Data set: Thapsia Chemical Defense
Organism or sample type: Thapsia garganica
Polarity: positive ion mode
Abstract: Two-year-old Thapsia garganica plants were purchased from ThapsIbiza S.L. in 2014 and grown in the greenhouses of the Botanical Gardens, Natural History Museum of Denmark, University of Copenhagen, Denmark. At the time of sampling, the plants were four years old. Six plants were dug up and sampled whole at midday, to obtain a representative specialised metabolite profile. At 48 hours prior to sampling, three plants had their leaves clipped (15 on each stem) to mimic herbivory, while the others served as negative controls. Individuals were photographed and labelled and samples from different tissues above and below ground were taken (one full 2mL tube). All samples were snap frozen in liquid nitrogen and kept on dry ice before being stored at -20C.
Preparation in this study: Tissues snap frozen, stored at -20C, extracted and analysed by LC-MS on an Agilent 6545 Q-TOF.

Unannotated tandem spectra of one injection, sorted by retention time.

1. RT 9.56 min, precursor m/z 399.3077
90.066 8
107.045 34
114.061 29
217.102 100
282.845 39

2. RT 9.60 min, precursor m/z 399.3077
40.888 11
63.461 100
136.234 10
140.017 21
271.032 19
279.761 5

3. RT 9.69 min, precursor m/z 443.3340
96.055 1
443.335 100

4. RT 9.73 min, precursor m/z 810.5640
60.044 51
102.091 100
102.140 4
810.564 22

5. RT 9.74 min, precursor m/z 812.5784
60.044 31
102.091 100
102.141 5
599.496 3
812.581 17

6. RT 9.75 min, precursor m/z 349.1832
60.044 78
60.157 16
99.389 36
109.102 100
191.090 69

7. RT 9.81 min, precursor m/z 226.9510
173.964 100
